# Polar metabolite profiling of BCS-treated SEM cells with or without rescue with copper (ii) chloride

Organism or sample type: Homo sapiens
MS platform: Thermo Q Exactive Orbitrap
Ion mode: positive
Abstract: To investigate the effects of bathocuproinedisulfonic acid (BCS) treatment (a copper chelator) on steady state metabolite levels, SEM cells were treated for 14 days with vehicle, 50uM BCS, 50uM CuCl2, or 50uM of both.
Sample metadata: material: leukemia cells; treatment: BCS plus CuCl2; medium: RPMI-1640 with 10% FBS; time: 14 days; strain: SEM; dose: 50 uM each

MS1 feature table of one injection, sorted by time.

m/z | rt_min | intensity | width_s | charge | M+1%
133.074 | 8.83 | 4.0e5 | 13 | - | -
132.087 | 8.83 | 3.2e5 | 9 | - | -
98.984 | 8.83 | 2.5e5 | 13 | - | -
86.096 | 8.83 | 2.3e5 | 12 | - | -
454.124 | 8.83 | 2.0e5 | 9 | - | -
132.080 | 8.83 | 2.0e5 | 12 | - | -
676.057 | 8.83 | 1.7e5 | 9 | - | -
203.175 | 8.83 | 1.7e5 | 79 | - | -
71.073 | 8.83 | 1.7e5 | 10 | - | -
612.168 | 8.83 | 1.4e5 | 10 | - | -
413.020 | 8.83 | 1.2e5 | 36 | - | -
469.196 | 8.83 | 1.2e5 | 6 | - | -
166.062 | 8.83 | 9.3e4 | 9 | - | -
457.303 | 8.83 | 9.1e4 | 65 | - | -
71.072 | 8.83 | 9.0e4 | 10 | - | -
396.197 | 8.83 | 8.5e4 | 40 | - | -
610.178 | 8.83 | 8.1e4 | 12 | - | -
430.227 | 8.83 | 7.5e4 | 18 | - | -
267.084 | 8.83 | 7.1e4 | 43 | - | -
223.064 | 8.83 | 6.0e4 | 21 | - | -
132.082 | 8.86 | 2.7e5 | 13 | - | -
178.159 | 8.86 | 2.5e5 | 146 | - | -
518.256 | 8.86 | 2.3e5 | 113 | - | -
515.212 | 8.86 | 2.1e5 | 6 | - | -
237.196 | 8.86 | 1.7e5 | 36 | - | -
386.161 | 8.86 | 1.5e5 | 19 | - | -
316.162 | 8.86 | 1.5e5 | 10 | - | -
283.109 | 8.86 | 1.1e5 | 9 | - | -
221.018 | 8.86 | 1.0e5 | 9 | - | -
139.988 | 8.86 | 9.8e4 | 27 | - | -
128.107 | 8.86 | 9.0e4 | 69 | - | -
260.133 | 8.86 | 8.5e4 | 13 | - | -
502.243 | 8.86 | 6.8e4 | 15 | - | -
544.174 | 8.86 | 6.4e4 | 12 | - | -
139.018 | 8.86 | 5.9e4 | 10 | - | -
721.502 | 8.88 | 4.6e5 | 229 | 1 | 62
284.105 | 8.88 | 4.6e5 | 9 | - | -
294.108 | 8.88 | 3.4e5 | 10 | - | -
258.132 | 8.88 | 3.1e5 | 13 | - | -
134.081 | 8.88 | 2.4e5 | 16 | - | -
361.086 | 8.88 | 2.0e5 | 7 | - | -
191.128 | 8.88 | 1.1e5 | 73 | - | -
254.108 | 8.88 | 1.0e5 | 67 | - | -
274.274 | 8.88 | 9.2e4 | 9 | - | -
114.066 | 8.88 | 8.7e4 | 12 | - | -
159.157 | 8.88 | 8.6e4 | 16 | - | -
128.034 | 8.88 | 8.1e4 | 21 | - | -
282.115 | 8.88 | 7.5e4 | 9 | - | -
133.083 | 8.88 | 7.4e4 | 9 | - | -
177.160 | 8.91 | 5.4e5 | 79 | - | -
175.072 | 8.91 | 2.6e5 | 10 | - | -
414.063 | 8.91 | 2.2e5 | 10 | - | -
499.215 | 8.91 | 2.2e5 | 10 | - | -
367.092 | 8.91 | 1.4e5 | 72 | - | -
206.194 | 8.91 | 1.1e5 | 33 | - | -
477.367 | 8.91 | 9.9e4 | 36 | - | -
155.045 | 8.91 | 9.6e4 | 10 | - | -
258.219 | 8.91 | 8.4e4 | 12 | - | -
226.159 | 8.91 | 7.7e4 | 64 | - | -
120.044 | 8.91 | 7.6e4 | 9 | - | -
202.144 | 8.91 | 6.3e4 | 13 | - | -
440.059 | 8.93 | 1.5e5 | 6 | - | -
167.107 | 8.93 | 1.2e5 | 43 | - | -
302.243 | 8.93 | 1.1e5 | 39 | - | -
286.248 | 8.93 | 8.8e4 | 16 | - | -
350.156 | 8.93 | 7.2e4 | 10 | - | -
352.319 | 8.93 | 6.9e4 | 9 | - | -
345.075 | 8.96 | 2.4e5 | 21 | - | -
166.071 | 8.96 | 6.7e4 | 12 | - | -
361.049 | 8.96 | 6.6e4 | 12 | - | -
250.988 | 8.96 | 5.9e4 | 10 | - | -
178.071 | 8.96 | 5.8e4 | 9 | - | -
214.071 | 8.98 | 6.6e5 | 46 | - | -
312.092 | 8.98 | 2.3e5 | 30 | - | -
143.048 | 8.98 | 1.8e5 | 13 | - | -
194.052 | 8.98 | 1.6e5 | 7 | - | -
484.105 | 8.98 | 8.3e4 | 9 | - | -
347.191 | 8.98 | 7.3e4 | 6 | - | -
539.021 | 8.98 | 7.1e4 | 7 | - | -
228.111 | 9.01 | 6.7e5 | 10 | - | -
773.070 | 9.01 | 5.3e5 | 9 | 1 | 17
398.031 | 9.01 | 4.8e5 | 10 | - | -
523.048 | 9.01 | 4.2e5 | 9 | - | -
405.208 | 9.01 | 4.0e5 | 12 | - | -
339.106 | 9.01 | 3.1e5 | 7 | - | -
501.065 | 9.01 | 3.0e5 | 7 | - | -
108.011 | 9.01 | 2.1e5 | 10 | - | -
127.021 | 9.01 | 1.7e5 | 10 | - | -
420.014 | 9.01 | 1.7e5 | 10 | - | -
626.076 | 9.01 | 1.4e5 | 6 | - | -
173.056 | 9.01 | 1.0e5 | 16 | - | -
381.145 | 9.01 | 1.0e5 | 10 | - | -
525.043 | 9.01 | 8.4e4 | 6 | - | -
150.000 | 9.01 | 8.3e4 | 9 | - | -
217.129 | 9.01 | 8.1e4 | 9 | - | -
370.166 | 9.01 | 8.0e4 | 9 | - | -
795.051 | 9.01 | 7.4e4 | 7 | - | -
400.027 | 9.01 | 7.3e4 | 6 | - | -
708.124 | 9.01 | 7.2e4 | 6 | - | -
163.978 | 9.01 | 7.2e4 | 10 | - | -
152.016 | 9.01 | 7.1e4 | 19 | - | -
182.052 | 9.01 | 6.8e4 | 9 | - | -
200.128 | 9.01 | 6.8e4 | 12 | - | -
211.096 | 9.01 | 6.6e4 | 15 | - | -
230.044 | 9.01 | 6.0e4 | 7 | - | -
127.112 | 9.01 | 5.3e4 | 7 | - | -
293.195 | 9.01 | 5.2e4 | 9 | - | -
167.048 | 9.03 | 3.1e5 | 12 | - | -
376.049 | 9.03 | 2.2e5 | 7 | - | -
273.018 | 9.03 | 1.9e5 | 9 | - | -
72.081 | 9.03 | 1.5e5 | 12 | - | -
169.086 | 9.03 | 9.5e4 | 42 | - | -
168.069 | 9.03 | 6.0e4 | 7 | - | -
105.104 | 9.03 | 6.0e4 | 18 | - | -
127.019 | 9.06 | 1.0e5 | 10 | - | -
159.113 | 9.06 | 8.3e4 | 70 | - | -
219.174 | 9.06 | 7.1e4 | 31 | - | -
215.074 | 9.06 | 6.8e4 | 7 | - | -
441.995 | 9.06 | 5.5e4 | 9 | - | -
169.986 | 9.08 | 4.5e5 | 16 | - | -
88.112 | 9.08 | 3.7e5 | 19 | - | -
192.039 | 9.08 | 2.1e5 | 12 | - | -
173.044 | 9.08 | 2.0e5 | 13 | - | -
95.102 | 9.08 | 1.4e5 | 33 | - | -
544.103 | 9.08 | 1.2e5 | 6 | - | -
103.955 | 9.08 | 9.4e4 | 25 | - | -
139.075 | 9.08 | 7.0e4 | 31 | - | -
421.321 | 9.08 | 6.9e4 | 10 | - | -
130.043 | 9.11 | 5.9e5 | 13 | - | -
147.068 | 9.11 | 5.9e5 | 7 | - | -
316.125 | 9.11 | 2.8e5 | 10 | - | -
316.053 | 9.11 | 1.5e5 | 9 | - | -
207.014 | 9.11 | 1.3e5 | 6 | - | -
370.050 | 9.11 | 1.2e5 | 12 | - | -
192.138 | 9.11 | 1.2e5 | 6 | - | -
229.118 | 9.11 | 1.1e5 | 6 | - | -
225.054 | 9.13 | 2.8e5 | 18 | - | -
85.052 | 9.13 | 1.9e5 | 13 | - | -
536.165 | 9.13 | 1.7e5 | 28 | - | -
809.516 | 9.13 | 1.5e5 | 13 | - | -
117.091 | 9.13 | 1.4e5 | 46 | - | -
377.201 | 9.13 | 1.3e5 | 13 | - | -
129.332 | 9.13 | 1.2e5 | 15 | - | -
447.345 | 9.13 | 1.2e5 | 41 | - | -
200.164 | 9.13 | 1.1e5 | 49 | - | -
193.159 | 9.13 | 9.3e4 | 28 | - | -
186.149 | 9.13 | 6.4e4 | 12 | - | -
152.032 | 9.16 | 4.1e5 | 12 | - | -
358.163 | 9.16 | 3.3e5 | 12 | - | -
315.114 | 9.16 | 2.6e5 | 7 | - | -
315.127 | 9.16 | 2.0e5 | 10 | - | -
210.072 | 9.16 | 1.8e5 | 7 | - | -
112.039 | 9.16 | 1.4e5 | 16 | - | -
186.124 | 9.16 | 1.1e5 | 69 | - | -
130.774 | 9.16 | 1.1e5 | 13 | - | -
75.031 | 9.16 | 1.1e5 | 9 | - | -
359.089 | 9.16 | 6.8e4 | 6 | - | -
484.253 | 9.16 | 6.2e4 | 30 | - | -
274.274 | 9.16 | 5.9e4 | 19 | - | -
185.032 | 9.18 | 6.6e5 | 12 | - | -
191.040 | 9.18 | 5.4e5 | 13 | - | -
102.055 | 9.18 | 5.0e5 | 16 | - | -
130.772 | 9.18 | 1.4e5 | 12 | - | -
129.334 | 9.18 | 1.3e5 | 12 | - | -
152.128 | 9.18 | 1.2e5 | 70 | - | -
237.169 | 9.18 | 9.4e4 | 43 | - | -
169.122 | 9.18 | 9.0e4 | 28 | - | -
136.105 | 9.18 | 7.6e4 | 30 | - | -
103.131 | 9.18 | 5.2e4 | 19 | - | -
136.062 | 9.21 | 5.1e5 | 15 | - | -
220.081 | 9.21 | 4.3e5 | 10 | - | -
130.058 | 9.21 | 3.3e5 | 16 | - | -
147.086 | 9.21 | 3.3e5 | 13 | - | -
147.065 | 9.21 | 2.3e5 | 13 | - | -
132.102 | 9.21 | 1.3e5 | 37 | - | -
156.991 | 9.21 | 1.2e5 | 28 | - | -
702.066 | 9.21 | 8.7e4 | 9 | - | -
183.102 | 9.21 | 8.5e4 | 66 | - | -
217.107 | 9.21 | 7.8e4 | 67 | - | -
280.162 | 9.21 | 7.5e4 | 18 | - | -
139.988 | 9.21 | 7.5e4 | 15 | - | -
85.028 | 9.21 | 7.4e4 | 15 | - | -
239.128 | 9.21 | 7.4e4 | 19 | - | -
381.170 | 9.21 | 7.3e4 | 22 | - | -
119.086 | 9.21 | 7.1e4 | 28 | - | -
396.197 | 9.21 | 7.1e4 | 18 | - | -
172.169 | 9.21 | 7.0e4 | 43 | - | -
295.210 | 9.21 | 6.7e4 | 22 | - | -
256.175 | 9.21 | 6.4e4 | 12 | - | -
157.097 | 9.21 | 6.2e4 | 25 | - | -
73.790 | 9.23 | 3.5e5 | 12 | - | -
428.020 | 9.23 | 1.2e5 | 39 | - | -
73.788 | 9.23 | 1.1e5 | 13 | - | -
130.086 | 9.23 | 9.4e4 | 16 | - | -
241.155 | 9.23 | 8.4e4 | 18 | - | -
73.901 | 9.23 | 8.2e4 | 7 | - | -
352.319 | 9.23 | 7.5e4 | 18 | - | -
253.155 | 9.23 | 5.5e4 | 18 | - | -
235.634 | 9.25 | 2.9e5 | 10 | - | -
542.068 | 9.25 | 2.0e5 | 10 | - | -
428.035 | 9.25 | 1.1e5 | 10 | - | -
708.074 | 9.25 | 1.1e5 | 10 | - | -
194.102 | 9.25 | 1.0e5 | 10 | - | -
301.098 | 9.25 | 9.9e4 | 7 | - | -
173.092 | 9.25 | 9.1e4 | 12 | - | -
193.155 | 9.25 | 7.6e4 | 21 | - | -
198.185 | 9.25 | 6.7e4 | 19 | - | -
155.034 | 9.25 | 5.5e4 | 12 | - | -
208.169 | 9.25 | 5.4e4 | 7 | - | -
190.119 | 9.28 | 3.5e5 | 10 | - | -
389.176 | 9.28 | 2.0e5 | 7 | - | -
203.062 | 9.28 | 1.2e5 | 58 | - | -
279.129 | 9.28 | 1.1e5 | 7 | - | -
304.160 | 9.28 | 1.0e5 | 12 | - | -
259.092 | 9.28 | 9.9e4 | 10 | - | -
386.161 | 9.28 | 7.7e4 | 15 | - | -
169.133 | 9.28 | 7.6e4 | 13 | - | -
215.074 | 9.28 | 6.7e4 | 13 | - | -
129.147 | 9.28 | 5.9e4 | 13 | - | -
109.076 | 9.28 | 5.2e4 | 9 | - | -
272.171 | 9.30 | 2.6e5 | 28 | - | -
347.057 | 9.30 | 2.1e5 | 16 | - | -
115.095 | 9.30 | 1.2e5 | 76 | - | -
192.998 | 9.30 | 1.0e5 | 12 | - | -
461.206 | 9.30 | 9.6e4 | 59 | - | -
321.033 | 9.30 | 8.5e4 | 7 | - | -
303.060 | 9.30 | 8.1e4 | 6 | - | -
335.090 | 9.30 | 7.5e4 | 18 | - | -
544.175 | 9.30 | 6.9e4 | 13 | - | -
321.078 | 9.30 | 6.9e4 | 10 | - | -
355.003 | 9.30 | 6.1e4 | 7 | - | -
168.069 | 9.30 | 6.0e4 | 15 | - | -
263.087 | 9.33 | 3.2e5 | 12 | - | -
74.023 | 9.33 | 2.9e5 | 15 | - | -
287.083 | 9.33 | 2.6e5 | 10 | - | -
134.058 | 9.33 | 1.9e5 | 13 | - | -
211.038 | 9.33 | 1.7e5 | 10 | - | -
270.115 | 9.33 | 8.9e4 | 13 | - | -
301.113 | 9.33 | 8.1e4 | 9 | - | -
400.242 | 9.33 | 6.6e4 | 18 | - | -
312.126 | 9.33 | 6.4e4 | 12 | - | -
338.033 | 9.33 | 6.1e4 | 9 | - | -
286.248 | 9.33 | 5.8e4 | 15 | - | -
174.112 | 9.33 | 5.3e4 | 12 | - | -
289.072 | 9.33 | 5.2e4 | 6 | - | -
412.388 | 9.33 | 5.2e4 | 9 | - | -
171.017 | 9.35 | 4.0e5 | 12 | - | -
473.118 | 9.35 | 1.8e5 | 9 | - | -
309.065 | 9.35 | 1.5e5 | 9 | - | -
196.057 | 9.35 | 8.3e4 | 9 | - | -
287.095 | 9.35 | 7.8e4 | 6 | - | -
208.081 | 9.35 | 6.9e4 | 10 | - | -
280.100 | 9.35 | 6.3e4 | 15 | - | -
250.988 | 9.35 | 5.9e4 | 9 | - | -
375.090 | 9.35 | 5.5e4 | 9 | - | -
210.100 | 9.35 | 5.4e4 | 7 | - | -
157.061 | 9.38 | 9.1e4 | 12 | - | -
358.071 | 9.38 | 8.6e4 | 16 | - | -
133.069 | 9.38 | 5.4e4 | 12 | - | -
287.221 | 9.38 | 5.2e4 | 8 | - | -
263.073 | 9.40 | 1.7e5 | 9 | - | -
477.367 | 9.40 | 9.3e4 | 19 | - | -
259.042 | 9.40 | 7.3e4 | 19 | - | -
212.053 | 9.43 | 4.7e5 | 9 | - | -
172.060 | 9.43 | 2.5e5 | 13 | - | -
361.171 | 9.43 | 2.4e5 | 10 | - | -
164.055 | 9.43 | 1.7e5 | 16 | - | -
255.058 | 9.43 | 1.2e5 | 7 | - | -
419.187 | 9.43 | 1.1e5 | 9 | - | -
377.048 | 9.43 | 9.4e4 | 25 | - | -
228.027 | 9.43 | 8.4e4 | 6 | - | -
144.066 | 9.43 | 8.1e4 | 12 | - | -
345.125 | 9.43 | 7.5e4 | 9 | - | -
326.095 | 9.43 | 6.2e4 | 7 | - | -
276.155 | 9.43 | 6.1e4 | 7 | - | -
156.138 | 9.43 | 5.5e4 | 13 | - | -
126.055 | 9.43 | 5.4e4 | 6 | - | -
101.060 | 9.45 | 4.8e5 | 12 | - | -
304.113 | 9.45 | 1.3e5 | 10 | - | -
233.077 | 9.45 | 1.3e5 | 10 | - | -
238.091 | 9.45 | 8.6e4 | 10 | - | -
128.034 | 9.45 | 8.1e4 | 13 | - | -
433.093 | 9.45 | 6.7e4 | 15 | - | -
319.063 | 9.45 | 6.0e4 | 13 | - | -
198.112 | 9.48 | 1.1e5 | 25 | - | -
245.077 | 9.48 | 9.6e4 | 6 | - | -
537.041 | 9.50 | 6.3e5 | 13 | 1 | 20
100.076 | 9.50 | 2.7e5 | 16 | - | -
120.044 | 9.50 | 2.4e5 | 7 | - | -
371.040 | 9.50 | 2.4e5 | 30 | - | -
193.143 | 9.50 | 1.4e5 | 73 | - | -
323.144 | 9.50 | 1.3e5 | 15 | - | -
252.159 | 9.50 | 8.0e4 | 30 | - | -
124.076 | 9.50 | 6.1e4 | 9 | - | -
227.114 | 9.53 | 5.2e5 | 9 | - | -
90.091 | 9.53 | 3.3e5 | 45 | - | -
339.063 | 9.53 | 2.6e5 | 9 | - | -
359.147 | 9.53 | 1.8e5 | 9 | - | -
495.075 | 9.53 | 1.7e5 | 9 | - | -
333.059 | 9.53 | 1.6e5 | 6 | - | -
361.058 | 9.53 | 1.3e5 | 6 | - | -
391.181 | 9.53 | 1.2e5 | 7 | - | -
234.149 | 9.53 | 1.1e5 | 7 | - | -
226.038 | 9.55 | 6.5e5 | 10 | - | -
267.097 | 9.55 | 4.8e5 | 9 | - | -
351.032 | 9.55 | 4.6e5 | 9 | - | -
295.112 | 9.55 | 4.6e5 | 9 | - | -
153.071 | 9.55 | 4.0e5 | 9 | - | -
85.028 | 9.55 | 3.8e5 | 10 | - | -
79.043 | 9.55 | 3.3e5 | 7 | - | -
194.085 | 9.55 | 2.4e5 | 9 | - | -
150.076 | 9.55 | 2.3e5 | 6 | - | -
365.104 | 9.55 | 1.9e5 | 19 | - | -
370.002 | 9.55 | 1.9e5 | 6 | - | -
85.052 | 9.55 | 1.7e5 | 7 | - | -
490.176 | 9.55 | 1.7e5 | 4 | - | -
168.123 | 9.55 | 1.4e5 | 4 | - | -
207.998 | 9.55 | 1.2e5 | 6 | - | -
559.020 | 9.55 | 1.1e5 | 12 | - | -
309.226 | 9.55 | 1.1e5 | 74 | - | -
75.031 | 9.55 | 1.1e5 | 7 | - | -
175.090 | 9.55 | 1.1e5 | 40 | - | -
329.192 | 9.55 | 9.9e4 | 9 | - | -
667.132 | 9.55 | 8.7e4 | 10 | - | -
131.047 | 9.58 | 5.2e5 | 9 | - | -
244.165 | 9.58 | 3.2e5 | 13 | - | -
148.939 | 9.58 | 2.6e5 | 9 | - | -
147.189 | 9.58 | 2.6e5 | 7 | - | -
107.065 | 9.58 | 2.4e5 | 9 | - | -
89.055 | 9.58 | 2.2e5 | 9 | - | -
186.016 | 9.58 | 1.8e5 | 9 | - | -
373.013 | 9.58 | 1.7e5 | 6 | - | -
80.049 | 9.58 | 1.5e5 | 16 | - | -
319.079 | 9.58 | 1.2e5 | 10 | - | -
129.332 | 9.58 | 1.1e5 | 6 | - | -
198.053 | 9.60 | 2.6e5 | 7 | - | -
122.071 | 9.60 | 2.4e5 | 27 | - | -
124.087 | 9.60 | 2.3e5 | 405 | - | -
227.102 | 9.60 | 2.0e5 | 9 | - | -
449.336 | 9.60 | 1.7e5 | 157 | - | -
391.192 | 9.60 | 1.7e5 | 9 | - | -
149.117 | 9.60 | 1.5e5 | 16 | - | -
333.176 | 9.60 | 1.4e5 | 7 | - | -
213.094 | 9.60 | 1.3e5 | 9 | - | -
284.032 | 9.63 | 5.1e5 | 9 | - | -
421.110 | 9.63 | 4.4e5 | 7 | - | -
375.089 | 9.63 | 2.5e5 | 6 | - | -
249.108 | 9.63 | 2.1e5 | 10 | - | -
129.139 | 9.63 | 1.7e5 | 21 | - | -
144.048 | 9.63 | 1.4e5 | 16 | - | -
102.091 | 9.63 | 9.9e4 | 15 | - | -
353.107 | 9.65 | 5.4e5 | 7 | - | -
251.046 | 9.65 | 2.0e5 | 58 | - | -
297.587 | 9.65 | 1.5e5 | 12 | - | -
87.104 | 9.65 | 1.3e5 | 18 | - | -
182.866 | 9.68 | 5.3e5 | 9 | - | -
339.106 | 9.68 | 4.6e5 | 12 | - | -
184.138 | 9.68 | 3.8e5 | 21 | - | -
83.060 | 9.68 | 3.7e5 | 12 | - | -
184.040 | 9.68 | 2.9e5 | 16 | - | -
461.358 | 9.68 | 2.5e5 | 37 | - | -
531.078 | 9.68 | 2.2e5 | 12 | - | -
438.219 | 9.68 | 1.6e5 | 43 | - | -
185.292 | 9.70 | 5.3e5 | 9 | - | -
156.042 | 9.70 | 2.0e5 | 16 | - | -
578.224 | 9.73 | 4.4e5 | 7 | - | -
71.073 | 9.73 | 3.6e5 | 16 | - | -
366.023 | 9.73 | 3.2e5 | 16 | - | -
80.973 | 9.73 | 3.2e5 | 16 | - | -
91.783 | 9.73 | 2.9e5 | 10 | - | -
592.159 | 9.73 | 2.8e5 | 9 | - | -
174.204 | 9.73 | 2.2e5 | 24 | - | -
265.080 | 9.73 | 1.8e5 | 15 | - | -
353.122 | 9.73 | 1.5e5 | 13 | - | -
100.039 | 9.73 | 1.4e5 | 12 | - | -
572.184 | 9.75 | 6.4e5 | 7 | - | -
378.122 | 9.75 | 3.7e5 | 12 | - | -
561.193 | 9.75 | 3.4e5 | 6 | - | -
176.055 | 9.75 | 2.6e5 | 7 | - | -
390.101 | 9.75 | 2.1e5 | 12 | - | -
336.089 | 9.75 | 2.0e5 | 16 | - | -
79.021 | 9.75 | 1.9e5 | 25 | - | -
286.590 | 9.75 | 1.6e5 | 9 | - | -
166.026 | 9.75 | 1.3e5 | 13 | - | -
371.131 | 9.78 | 3.9e5 | 6 | - | -
307.575 | 9.78 | 3.4e5 | 12 | - | -
158.165 | 9.78 | 2.2e5 | 30 | - | -
92.046 | 9.78 | 1.7e5 | 16 | - | -
71.072 | 9.78 | 1.3e5 | 12 | - | -
185.291 | 9.80 | 3.8e5 | 12 | - | -
582.209 | 9.80 | 3.8e5 | 6 | - | -
162.076 | 9.80 | 3.7e5 | 13 | - | -
182.867 | 9.80 | 3.4e5 | 13 | - | -
172.153 | 9.80 | 2.0e5 | 19 | - | -
120.102 | 9.80 | 1.2e5 | 16 | - | -
102.091 | 9.80 | 1.0e5 | 33 | - | -
202.977 | 9.83 | 1.4e5 | 25 | - | -
88.039 | 9.85 | 3.0e5 | 15 | - | -
294.054 | 9.85 | 2.1e5 | 55 | - | -
76.457 | 9.85 | 1.0e5 | 15 | - | -
